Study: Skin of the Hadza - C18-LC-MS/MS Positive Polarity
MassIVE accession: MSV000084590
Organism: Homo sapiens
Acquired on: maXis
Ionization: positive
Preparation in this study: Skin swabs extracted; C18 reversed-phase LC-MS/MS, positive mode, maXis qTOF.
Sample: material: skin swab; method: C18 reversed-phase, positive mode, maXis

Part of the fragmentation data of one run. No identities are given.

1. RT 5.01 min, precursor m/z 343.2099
MZ          rel_int [%]
=======================
93.072      16
142.122     18
172.100     14
183.084     15
194.069     16
207.210     24
241.090     14
241.223     15
245.104     18
253.144     17
257.088     15
263.154     16
272.995     14
279.232     15
281.009     15
282.230     14
287.134     17
314.151     20
327.220     17
327.296     13
333.148     14
343.212     100

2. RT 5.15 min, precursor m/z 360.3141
MZ          rel_int [%]
=======================
104.071     48
104.085     27
109.033     27
110.103     27
116.077     33
123.117     29
163.075     27
171.108     29
176.098     29
183.141     25
185.105     29
192.119     28
199.067     25
215.131     37
236.100     33
247.106     26
312.845     26
317.182     25
324.297     29
342.286     33
352.697     27
360.314     100

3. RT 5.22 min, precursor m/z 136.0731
MZ          rel_int [%]
=======================
103.015     22
117.962     13
123.846     10
126.051     2
133.061     23
136.073     100

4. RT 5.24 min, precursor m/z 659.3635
MZ          rel_int [%]
=======================
163.120     50
171.092     39
191.106     41
219.193     49
227.129     76
228.135     59
265.143     46
391.758     42
397.218     55
412.242     40
415.244     44
428.193     41
435.243     42
453.246     84
471.256     84
590.879     42
605.342     59
623.342     100
624.344     85
641.359     66
656.333     59
657.291     53

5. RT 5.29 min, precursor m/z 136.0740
MZ          rel_int [%]
=======================
93.055      10
133.160     8
136.074     100

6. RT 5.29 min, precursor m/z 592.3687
MZ          rel_int [%]
=======================
134.104     45
157.083     38
171.102     58
182.944     42
189.113     82
190.123     41
227.129     97
228.135     42
265.142     39
310.215     40
318.149     39
369.233     66
377.200     40
387.241     46
415.236     90
416.234     84
487.828     38
539.320     100
557.337     66
562.290     42
575.342     66
589.342     45

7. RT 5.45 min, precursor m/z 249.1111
MZ          rel_int [%]
=======================
76.047      67
136.068     100
136.087     15
136.115     52
136.150     47
148.090     72
159.020     8
159.992     85
162.129     100
163.115     95
195.102     73
205.192     87
210.129     82
220.089     87
231.125     80
232.109     58
238.277     8
249.114     82

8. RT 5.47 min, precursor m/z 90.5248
MZ          rel_int [%]
=======================
77.996      34
79.018      47
88.022      100

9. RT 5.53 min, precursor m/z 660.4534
MZ          rel_int [%]
=======================
134.090     35
171.101     20
199.171     77
200.175     41
227.127     43
237.991     22
284.177     20
291.161     20
307.153     22
313.714     20
354.697     26
365.205     19
403.073     22
415.234     27
447.280     20
469.239     25
469.251     22
604.366     22
615.240     26
643.428     37
644.434     43
660.453     100

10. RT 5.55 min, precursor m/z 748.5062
MZ          rel_int [%]
=======================
89.058      27
133.086     30
178.128     25
199.171     100
221.191     26
239.152     29
245.139     25
269.831     31
275.131     31
367.247     29
404.116     25
406.201     34
422.106     27
437.194     37
443.312     26
453.316     27
479.773     27
585.318     29
665.097     30
731.486     47
732.478     25
748.508     78

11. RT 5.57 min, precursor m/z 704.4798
MZ          rel_int [%]
=======================
157.093     18
159.083     19
189.108     19
199.169     100
213.160     23
220.175     19
252.139     20
277.176     22
321.096     20
371.188     20
390.225     19
397.224     18
422.228     22
447.192     23
471.090     19
480.174     23
617.349     18
655.783     20
687.458     30
688.460     24
701.419     39
704.480     83

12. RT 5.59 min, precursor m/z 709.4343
MZ          rel_int [%]
=======================
125.102     14
138.129     11
184.078     12
199.042     12
199.165     12
208.133     15
267.100     10
293.248     13
294.175     13
312.230     15
358.798     10
392.141     11
411.226     11
433.205     11
437.180     11
447.357     10
458.783     13
465.231     10
466.102     11
580.003     14
693.416     10
709.436     100
